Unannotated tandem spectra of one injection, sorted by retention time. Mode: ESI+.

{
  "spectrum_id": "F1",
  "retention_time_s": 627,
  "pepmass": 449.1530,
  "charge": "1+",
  "masses": [91.051, 91.081, 99.027, 100.981, 147.117, 149.165, 156.162, 161.955, 181.822, 254.271, 260.995, 261.846, 284.240, 337.026, 353.191, 354.194, 355.194, 386.046, 391.146, 392.148, 393.089, 393.145, 393.166, 414.347, 443.812, 449.152],
  "heights": [2, 2, 3, 2, 4, 2, 2, 2, 2, 2, 21, 2, 2, 46, 3, 23, 6, 3, 3, 12, 100, 4, 3, 4, 2, 32]
}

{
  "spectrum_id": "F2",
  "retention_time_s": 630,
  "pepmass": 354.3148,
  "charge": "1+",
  "masses": [103.119, 124.972, 137.098, 142.899, 144.130, 165.099, 175.138, 192.159, 199.093, 211.092, 231.249, 267.150, 280.288, 281.159, 282.166, 285.051, 290.173, 291.184, 294.317, 298.142, 299.096, 304.128, 309.190, 325.076, 336.255, 337.309, 339.001],
  "heights": [76, 3, 2, 2, 2, 6, 31, 3, 7, 2, 3, 16, 6, 11, 4, 4, 3, 23, 3, 6, 3, 2, 100, 2, 26, 28, 3]
}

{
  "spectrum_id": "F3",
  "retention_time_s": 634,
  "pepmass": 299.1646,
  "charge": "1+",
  "masses": [149.124, 167.981, 185.080, 197.210, 199.036, 207.123, 209.203, 211.166, 225.194, 227.151, 231.231, 238.247, 239.256, 243.046, 245.193, 246.195, 253.115, 257.177, 263.245, 267.165, 271.246, 280.335, 281.204, 282.235],
  "heights": [1, 1, 6, 1, 2, 4, 1, 2, 3, 9, 1, 1, 3, 21, 2, 2, 5, 1, 6, 5, 12, 6, 100, 14]
}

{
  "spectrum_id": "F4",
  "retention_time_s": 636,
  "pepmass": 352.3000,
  "masses": [158.011, 170.010, 172.027, 200.062, 210.137, 225.128, 236.129, 296.113, 316.219, 322.032, 325.233, 334.208],
  "heights": [61, 100, 67, 93, 43, 58, 74, 57, 85, 43, 50, 80]
}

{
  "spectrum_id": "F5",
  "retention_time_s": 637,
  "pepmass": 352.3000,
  "masses": [152.109, 165.052, 169.133, 189.209, 199.973, 206.062, 207.197, 209.109, 210.119, 223.171, 225.206, 236.145, 238.215, 242.277, 245.284, 261.307, 270.255, 278.214, 280.172, 283.152, 289.237, 292.233, 293.233, 294.355, 296.329, 297.185, 307.162, 310.270, 316.274, 320.134, 321.180, 324.064, 325.227, 334.247, 335.299, 336.219],
  "heights": [5, 76, 4, 5, 4, 3, 6, 4, 4, 5, 3, 22, 4, 4, 3, 4, 5, 15, 7, 7, 5, 18, 12, 87, 6, 3, 31, 3, 32, 17, 4, 5, 3, 100, 87, 4]
}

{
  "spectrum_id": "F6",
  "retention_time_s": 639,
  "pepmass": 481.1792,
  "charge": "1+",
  "masses": [369.175, 387.196, 395.093, 425.122, 426.036, 433.152, 451.134, 452.294, 463.374],
  "heights": [1, 3, 21, 65, 1, 4, 100, 2, 1]
}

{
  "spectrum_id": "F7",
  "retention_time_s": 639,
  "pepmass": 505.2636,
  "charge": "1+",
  "masses": [108.045, 165.033, 210.112, 219.080, 241.064, 297.129, 318.243, 353.190, 391.146, 410.182, 411.185, 447.210],
  "heights": [5, 4, 8, 1, 2, 3, 8, 29, 17, 2, 2, 100]
}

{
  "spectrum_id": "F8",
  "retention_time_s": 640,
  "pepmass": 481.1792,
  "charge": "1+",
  "masses": [369.174, 387.240, 395.119, 425.115, 425.716, 433.139, 451.172, 452.142, 463.317],
  "heights": [2, 3, 24, 64, 2, 3, 100, 1, 2]
}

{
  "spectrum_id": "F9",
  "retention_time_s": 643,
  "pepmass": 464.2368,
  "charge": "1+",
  "masses": [194.197, 195.079, 212.017, 228.931, 258.008, 279.199, 284.250, 294.102, 303.153, 306.119, 313.138, 315.766, 331.328, 343.201, 352.092, 364.378, 375.194, 393.033, 401.306, 404.381, 407.095, 408.106, 409.097, 409.928, 413.262, 417.116, 418.740, 419.348, 428.349, 432.486, 433.236, 435.123, 436.168, 446.357, 447.219, 456.284],
  "heights": [3, 6, 4, 13, 28, 3, 5, 2, 5, 4, 14, 7, 3, 3, 4, 3, 2, 3, 2, 2, 42, 100, 10, 2, 2, 2, 2, 3, 10, 8, 25, 96, 4, 23, 39, 2]
}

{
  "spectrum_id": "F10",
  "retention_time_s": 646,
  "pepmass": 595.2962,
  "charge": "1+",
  "masses": [91.864, 108.045, 123.935, 148.905, 213.940, 249.256, 253.725, 310.311, 311.317, 316.223, 395.101, 425.111, 439.357, 451.167, 452.507, 472.417, 481.179, 502.109, 533.106, 539.240],
  "heights": [3, 12, 5, 3, 3, 3, 4, 6, 8, 8, 6, 6, 4, 20, 4, 4, 100, 13, 4, 8]
}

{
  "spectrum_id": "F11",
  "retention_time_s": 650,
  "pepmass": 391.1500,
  "masses": [113.097, 149.062, 167.067, 241.128, 279.140, 297.153, 319.270, 331.161, 335.099, 345.336, 373.369],
  "heights": [2, 5, 2, 2, 7, 100, 1, 12, 7, 1, 3]
}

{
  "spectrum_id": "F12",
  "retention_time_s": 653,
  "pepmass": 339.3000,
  "masses": [111.130, 140.082, 157.078, 171.094, 175.089, 194.168, 223.127, 225.287, 227.116, 237.145, 245.294, 249.157, 253.034, 255.061, 259.307, 265.228, 267.131, 275.216, 276.176, 279.270, 280.291, 281.248, 283.166, 284.099, 289.268, 293.358, 294.191, 295.271, 297.199, 303.236, 304.291, 307.155, 311.167, 321.215, 322.185, 323.203],
  "heights": [3, 2, 6, 2, 3, 4, 6, 4, 13, 6, 3, 9, 3, 22, 3, 2, 24, 7, 6, 12, 8, 6, 7, 3, 3, 9, 100, 3, 6, 7, 6, 25, 7, 92, 21, 7]
}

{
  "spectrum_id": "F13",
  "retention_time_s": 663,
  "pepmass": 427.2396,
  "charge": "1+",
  "masses": [179.204, 195.250, 205.199, 211.021, 235.196, 239.262, 243.226, 263.021, 265.246, 277.068, 283.182, 291.318, 295.143, 299.262, 310.195, 313.187, 321.359, 322.195, 328.271, 337.397, 339.412, 341.274, 355.304, 368.270, 369.377, 381.262, 382.416, 383.230, 390.430, 391.268, 395.278, 397.219, 399.868, 408.490, 409.338, 410.481],
  "heights": [2, 4, 8, 2, 4, 3, 5, 2, 15, 2, 3, 3, 6, 5, 2, 7, 6, 2, 7, 17, 19, 4, 57, 3, 3, 10, 8, 3, 6, 9, 20, 11, 9, 15, 100, 36]
}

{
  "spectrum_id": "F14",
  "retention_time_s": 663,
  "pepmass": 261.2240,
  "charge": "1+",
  "masses": [99.099, 107.104, 109.071, 121.068, 123.161, 133.106, 135.074, 137.159, 145.067, 147.120, 149.116, 151.121, 153.107, 159.066, 161.136, 163.117, 165.102, 173.103, 175.102, 177.118, 179.114, 187.137, 189.148, 201.184, 205.214, 215.159, 233.226, 243.184, 243.915],
  "heights": [2, 1, 2, 5, 1, 3, 8, 2, 3, 7, 12, 2, 2, 3, 6, 16, 2, 7, 3, 7, 1, 5, 2, 2, 1, 3, 6, 100, 4]
}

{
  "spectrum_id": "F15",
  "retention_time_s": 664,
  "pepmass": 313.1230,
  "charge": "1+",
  "masses": [83.042, 174.911, 226.991, 231.137, 243.089, 257.001, 269.147, 283.119, 295.206, 296.202],
  "heights": [53, 24, 8, 3, 2, 100, 1, 3, 3, 4]
}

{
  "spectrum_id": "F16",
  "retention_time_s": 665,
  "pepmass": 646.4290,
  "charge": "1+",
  "masses": [163.055, 177.159, 243.128, 261.186, 278.235, 313.097, 368.105, 369.137, 369.802, 441.327, 503.389, 601.339, 628.567, 629.407],
  "heights": [1, 1, 8, 11, 59, 24, 2, 100, 5, 2, 3, 2, 3, 4]
}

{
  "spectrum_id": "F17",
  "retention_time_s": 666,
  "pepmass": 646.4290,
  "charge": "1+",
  "masses": [243.191, 261.187, 278.237, 279.048, 313.124, 369.161, 370.194, 441.310, 503.435, 583.255, 601.301, 610.438, 628.432, 629.464],
  "heights": [6, 13, 52, 1, 25, 100, 1, 3, 4, 1, 6, 1, 4, 5]
}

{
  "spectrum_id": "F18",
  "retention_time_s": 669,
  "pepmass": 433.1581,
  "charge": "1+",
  "masses": [147.097, 159.071, 163.029, 187.049, 189.076, 192.966, 205.041, 215.092, 223.000, 225.078, 226.951, 244.950, 271.252, 279.063, 320.981, 322.086, 322.939, 335.152, 377.068, 377.950, 387.461, 388.303, 401.165, 415.119, 416.323],
  "heights": [1, 2, 1, 2, 1, 2, 1, 11, 13, 1, 2, 14, 2, 32, 45, 1, 4, 10, 100, 3, 1, 2, 2, 3, 2]
}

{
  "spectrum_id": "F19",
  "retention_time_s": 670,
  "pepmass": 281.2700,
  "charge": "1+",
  "masses": [114.092, 115.045, 128.074, 138.068, 142.141, 150.125, 151.132, 152.157, 156.160, 157.094, 161.159, 164.197, 165.197, 166.192, 170.189, 171.111, 179.125, 180.131, 183.231, 184.193, 185.203, 193.168, 197.227, 198.236, 199.173, 211.099, 221.265, 225.129, 245.194, 246.202, 249.168, 263.207, 264.207, 264.936],
  "heights": [1, 2, 1, 1, 2, 1, 1, 1, 2, 1, 1, 1, 2, 2, 1, 2, 2, 2, 1, 1, 3, 1, 1, 1, 1, 3, 2, 4, 4, 37, 4, 12, 100, 4]
}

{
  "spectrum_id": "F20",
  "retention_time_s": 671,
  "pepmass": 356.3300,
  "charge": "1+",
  "masses": [213.121, 226.109, 228.277, 239.219, 256.232, 260.087, 266.903, 267.974, 270.165, 271.105, 271.950, 283.069, 284.356, 285.222, 286.980, 289.147, 292.147, 293.173, 296.271, 301.146, 307.181, 310.236, 311.158, 312.129, 320.331, 321.110, 324.164, 325.066, 326.271, 326.953, 328.402, 338.219, 339.227, 340.116, 341.041, 347.252],
  "heights": [4, 3, 4, 8, 5, 4, 6, 20, 21, 4, 6, 11, 7, 5, 7, 4, 4, 23, 10, 9, 84, 19, 36, 4, 16, 6, 24, 5, 6, 7, 8, 74, 100, 6, 6, 5]
}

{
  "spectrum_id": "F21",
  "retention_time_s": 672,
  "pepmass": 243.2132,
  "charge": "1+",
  "masses": [93.111, 97.128, 105.058, 111.127, 119.078, 121.162, 131.073, 133.119, 140.845, 145.144, 147.133, 149.193, 155.182, 157.174, 159.087, 161.104, 171.137, 173.140, 175.148, 177.111, 183.093, 187.141, 187.952, 193.213, 198.122, 199.198, 200.146, 201.177, 208.091, 211.169, 215.253, 216.003, 226.176],
  "heights": [1, 1, 6, 1, 5, 21, 25, 12, 2, 45, 29, 11, 3, 2, 62, 45, 6, 100, 18, 2, 2, 86, 3, 1, 1, 1, 3, 35, 2, 13, 37, 1, 4]
}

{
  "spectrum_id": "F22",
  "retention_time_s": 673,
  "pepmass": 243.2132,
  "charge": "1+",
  "masses": [105.101, 109.050, 117.148, 119.106, 121.951, 123.145, 131.060, 133.152, 135.164, 142.918, 145.112, 147.084, 149.187, 151.075, 157.163, 159.182, 161.151, 171.198, 173.139, 174.154, 175.108, 177.116, 185.221, 187.128, 187.920, 189.159, 197.177, 199.953, 201.195, 207.154, 211.236, 213.178, 215.208, 225.220, 226.152, 229.204],
  "heights": [14, 6, 3, 7, 2, 6, 30, 14, 10, 3, 32, 32, 9, 1, 2, 73, 44, 5, 100, 2, 16, 3, 2, 92, 3, 2, 9, 2, 35, 5, 25, 2, 34, 22, 4, 3]
}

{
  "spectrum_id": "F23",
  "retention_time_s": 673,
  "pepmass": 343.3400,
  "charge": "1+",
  "masses": [95.087, 109.102, 115.040, 139.113, 159.119, 181.792, 183.862, 235.900, 271.097, 301.256, 307.158, 313.004, 316.736, 325.216, 325.256, 338.168],
  "heights": [40, 44, 53, 100, 57, 39, 30, 30, 35, 42, 29, 63, 34, 58, 35, 32]
}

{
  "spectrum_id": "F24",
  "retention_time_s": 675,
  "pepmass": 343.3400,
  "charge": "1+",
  "masses": [137.160, 139.019, 144.052, 157.094, 172.070, 189.200, 211.059, 217.116, 231.141, 233.046, 240.278, 243.139, 255.109, 271.186, 273.095, 280.263, 282.258, 283.208, 285.112, 287.144, 290.253, 294.317, 295.257, 296.243, 297.258, 298.247, 306.834, 307.802, 310.999, 311.952, 313.074, 315.324, 325.221, 326.234, 334.044, 335.251],
  "heights": [4, 4, 4, 7, 14, 6, 5, 4, 6, 4, 15, 41, 6, 11, 4, 100, 4, 17, 5, 7, 4, 7, 12, 14, 14, 45, 7, 4, 14, 6, 41, 6, 69, 25, 6, 4]
}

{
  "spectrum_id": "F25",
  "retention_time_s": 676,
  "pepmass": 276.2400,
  "masses": [135.057, 149.149, 161.107, 163.071, 175.150, 177.184, 217.213, 220.231, 221.190, 231.236, 241.157, 258.177, 259.187],
  "heights": [2, 2, 6, 3, 5, 1, 3, 1, 1, 3, 18, 11, 100]
}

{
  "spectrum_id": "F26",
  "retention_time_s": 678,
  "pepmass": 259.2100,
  "masses": [135.087, 145.061, 147.101, 157.168, 159.076, 161.121, 163.125, 171.074, 175.116, 177.169, 185.163, 187.166, 189.115, 199.108, 203.162, 213.216, 215.219, 217.245, 231.239, 241.189],
  "heights": [1, 5, 1, 2, 6, 11, 1, 6, 35, 2, 4, 2, 8, 3, 3, 2, 2, 2, 21, 100]
}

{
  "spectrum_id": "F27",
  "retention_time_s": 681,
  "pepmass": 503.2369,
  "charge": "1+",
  "masses": [281.082, 297.125, 315.112, 316.087, 332.254, 353.150, 354.133, 371.173, 372.234, 415.098, 430.183, 447.240, 448.288, 458.375, 485.308, 486.334],
  "heights": [1, 2, 58, 2, 1, 85, 2, 100, 3, 1, 2, 33, 1, 1, 7, 7]
}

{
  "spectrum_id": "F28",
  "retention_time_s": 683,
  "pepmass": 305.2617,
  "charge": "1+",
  "masses": [89.098, 123.154, 133.056, 137.172, 149.098, 151.038, 161.165, 163.168, 175.100, 179.169, 181.220, 189.110, 195.130, 197.151, 199.192, 209.167, 217.125, 219.254, 223.064, 229.290, 231.283, 241.189, 243.296, 245.194, 247.174, 249.130, 259.253, 261.196, 263.172, 269.197, 270.299, 273.120, 277.277, 287.166, 288.265, 305.262],
  "heights": [10, 8, 12, 5, 3, 57, 3, 7, 4, 2, 5, 3, 2, 2, 3, 5, 6, 4, 3, 3, 7, 6, 17, 15, 3, 88, 23, 5, 4, 5, 2, 32, 24, 100, 26, 71]
}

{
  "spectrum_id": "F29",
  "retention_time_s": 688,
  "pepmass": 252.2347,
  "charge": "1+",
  "masses": [118.126, 119.077, 123.097, 124.040, 128.169, 137.079, 142.136, 152.164, 156.205, 159.012, 162.165, 164.070, 167.013, 168.090, 169.204, 170.180, 175.100, 177.149, 181.139, 193.208, 196.065, 198.187, 209.190, 210.240, 210.964, 216.242, 221.141, 224.019, 234.224, 235.223, 243.291],
  "heights": [2, 2, 4, 2, 2, 8, 1, 1, 4, 3, 2, 3, 1, 2, 2, 1, 2, 4, 2, 2, 100, 1, 3, 2, 3, 2, 1, 4, 32, 63, 10]
}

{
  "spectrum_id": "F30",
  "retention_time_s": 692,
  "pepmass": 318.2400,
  "masses": [120.081, 165.883, 170.097, 171.192, 174.122, 180.155, 194.072, 195.095, 203.105, 214.134, 243.138, 244.190, 254.902, 258.184, 262.208, 263.103, 271.326, 272.239, 273.213, 276.178, 277.297, 281.974, 283.291, 286.133, 300.213, 301.185, 301.886],
  "heights": [6, 4, 6, 5, 4, 16, 88, 6, 4, 4, 5, 5, 9, 13, 9, 6, 5, 22, 6, 15, 5, 5, 22, 19, 100, 68, 4]
}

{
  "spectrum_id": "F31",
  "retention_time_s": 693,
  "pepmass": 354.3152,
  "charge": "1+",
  "masses": [103.084, 164.964, 175.075, 182.033, 191.162, 193.841, 196.857, 244.178, 250.200, 258.085, 266.092, 267.024, 269.936, 274.219, 281.211, 282.233, 291.271, 292.346, 293.105, 294.141, 296.197, 297.280, 298.157, 300.209, 307.291, 308.317, 309.235, 312.342, 316.261, 318.171, 322.135, 323.227, 325.177, 326.354, 336.278, 337.226],
  "heights": [100, 5, 61, 2, 4, 4, 4, 4, 4, 3, 4, 26, 4, 3, 5, 31, 10, 3, 4, 3, 4, 6, 18, 3, 2, 6, 42, 8, 3, 26, 18, 3, 7, 2, 68, 54]
}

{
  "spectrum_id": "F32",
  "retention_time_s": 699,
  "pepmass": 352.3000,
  "masses": [152.196, 158.020, 165.119, 189.116, 194.095, 203.199, 210.211, 221.995, 231.076, 247.065, 250.210, 261.246, 266.192, 268.094, 270.190, 271.190, 272.932, 278.270, 279.224, 282.104, 289.224, 292.178, 293.022, 294.201, 296.203, 298.276, 306.253, 307.272, 310.219, 314.330, 316.377, 317.304, 332.077, 334.149, 335.268, 343.330],
  "heights": [4, 3, 3, 4, 7, 4, 6, 5, 4, 4, 4, 8, 4, 6, 4, 7, 7, 19, 13, 9, 11, 20, 9, 26, 56, 8, 7, 26, 16, 3, 22, 18, 5, 88, 100, 3]
}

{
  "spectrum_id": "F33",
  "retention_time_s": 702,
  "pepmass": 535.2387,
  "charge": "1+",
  "masses": [195.069, 255.106, 278.309, 296.265, 336.234, 354.329, 355.376, 412.861, 413.469, 415.304, 419.334, 430.378, 448.420, 449.481, 450.244, 459.276, 463.340, 465.238, 467.129, 468.056, 472.357, 475.321, 477.298, 478.885, 479.683, 481.663, 497.335, 503.371, 507.064, 508.143, 516.758, 517.614, 518.483, 519.316, 526.691, 529.083],
  "heights": [6, 5, 23, 100, 4, 16, 20, 5, 15, 5, 13, 6, 6, 6, 6, 42, 11, 10, 89, 13, 6, 8, 18, 10, 5, 15, 6, 9, 19, 5, 18, 15, 20, 16, 5, 5]
}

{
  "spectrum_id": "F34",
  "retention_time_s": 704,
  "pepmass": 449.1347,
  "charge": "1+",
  "masses": [99.013, 181.012, 196.970, 215.079, 222.998, 238.940, 242.970, 256.994, 261.017, 279.058, 287.266, 295.084, 313.073, 333.177, 335.141, 336.142, 337.009, 354.299, 369.147, 385.271, 391.110, 392.292, 393.091, 393.977, 431.343, 432.343, 449.133],
  "heights": [13, 1, 20, 1, 3, 5, 5, 8, 3, 5, 1, 2, 7, 1, 9, 1, 24, 4, 18, 1, 2, 7, 100, 2, 4, 2, 22]
}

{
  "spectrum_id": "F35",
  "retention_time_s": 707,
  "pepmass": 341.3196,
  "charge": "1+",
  "masses": [98.130, 112.138, 114.101, 123.041, 126.137, 135.090, 151.182, 153.126, 168.135, 180.125, 181.209, 182.138, 196.111, 196.828, 198.221, 199.215, 222.258, 223.162, 239.179, 250.285, 251.290, 252.169, 269.220, 275.278, 278.256, 279.347, 281.258, 288.305, 293.251, 294.277, 295.301, 296.244, 305.317, 323.282, 324.228, 325.159],
  "heights": [2, 4, 4, 2, 7, 5, 2, 5, 2, 16, 2, 4, 100, 4, 2, 7, 4, 7, 3, 2, 5, 10, 4, 9, 100, 3, 2, 2, 82, 17, 3, 14, 2, 35, 32, 2]
}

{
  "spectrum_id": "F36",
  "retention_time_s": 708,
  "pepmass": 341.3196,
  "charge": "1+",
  "masses": [98.132, 112.059, 135.065, 140.127, 152.050, 153.116, 166.139, 168.141, 180.128, 182.144, 194.094, 196.075, 199.163, 208.095, 210.123, 222.101, 223.189, 239.217, 250.255, 251.224, 252.193, 269.224, 275.243, 276.275, 277.255, 278.215, 279.128, 288.252, 293.175, 294.218, 295.294, 296.304, 306.209, 323.191, 324.175, 324.892],
  "heights": [3, 2, 2, 3, 8, 3, 3, 2, 12, 6, 2, 80, 4, 2, 2, 3, 4, 2, 3, 5, 10, 4, 9, 2, 5, 100, 4, 2, 69, 11, 4, 12, 2, 35, 31, 2]
}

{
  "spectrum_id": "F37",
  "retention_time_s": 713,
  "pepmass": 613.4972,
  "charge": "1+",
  "masses": [201.164, 223.089, 244.137, 281.071, 318.272, 327.291, 329.256, 336.239, 355.394, 356.083, 357.152, 358.138, 359.118, 495.482, 501.269, 509.925, 522.299, 541.555, 542.214, 550.323, 552.995, 555.411, 556.663, 557.318, 558.272, 567.398, 569.186, 571.427, 577.595, 578.427, 580.279, 581.680, 595.533, 596.396, 597.329, 605.225],
  "heights": [5, 2, 2, 2, 100, 3, 2, 3, 8, 12, 12, 9, 5, 2, 4, 2, 2, 2, 2, 2, 2, 7, 7, 12, 6, 4, 2, 2, 4, 2, 8, 3, 21, 21, 4, 7]
}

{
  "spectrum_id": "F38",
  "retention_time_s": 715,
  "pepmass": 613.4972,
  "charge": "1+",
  "masses": [201.119, 221.184, 318.267, 328.139, 336.267, 355.048, 356.110, 357.097, 358.070, 359.026, 359.705, 374.150, 421.411, 430.451, 477.278, 480.352, 492.045, 497.505, 511.338, 539.989, 543.842, 549.548, 553.494, 555.503, 556.676, 557.353, 568.389, 569.201, 571.379, 577.583, 580.680, 586.105, 595.485, 596.344, 597.181, 605.194],
  "heights": [1, 2, 100, 2, 3, 2, 5, 12, 10, 3, 2, 4, 2, 2, 2, 2, 1, 2, 2, 2, 1, 3, 5, 2, 7, 16, 2, 1, 2, 3, 3, 2, 11, 13, 5, 5]
}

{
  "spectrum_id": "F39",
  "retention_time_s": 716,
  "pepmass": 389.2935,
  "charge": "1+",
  "masses": [153.126, 171.015, 172.178, 175.170, 189.188, 205.167, 219.068, 233.140, 269.135, 273.335, 284.277, 287.195, 291.269, 299.244, 301.224, 311.285, 315.114, 324.159, 325.745, 326.369, 333.146, 343.313, 344.257, 345.225, 347.210, 351.226, 353.355, 356.022, 357.212, 358.198, 361.205, 362.387, 371.195, 372.299, 373.293, 380.355],
  "heights": [3, 3, 2, 3, 5, 4, 7, 5, 19, 6, 4, 4, 6, 5, 4, 3, 4, 3, 14, 16, 32, 10, 32, 3, 5, 3, 8, 4, 7, 7, 11, 4, 100, 48, 4, 6]
}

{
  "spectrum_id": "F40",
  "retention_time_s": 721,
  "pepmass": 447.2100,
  "masses": [165.032, 170.119, 241.064, 297.127, 318.246, 335.084, 353.190, 391.146, 412.325, 413.309, 430.336, 447.210],
  "heights": [2, 1, 1, 2, 1, 1, 20, 13, 1, 2, 3, 100]
}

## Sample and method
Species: Mus musculus
MS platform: LTQ Orbitrap Velos
Preparation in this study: Lipid extraction from about 2x10^5 dendritic cells; LC-MS in positive ion mode on an LTQ Orbitrap Velos.
Sample: treatment: untreated; material: dendritic cells; method: lipidomics, positive mode, LTQ Orbitrap Velos; time: 0 h
Data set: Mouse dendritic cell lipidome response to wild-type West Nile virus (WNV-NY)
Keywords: omics, proteomics, West Nile virus
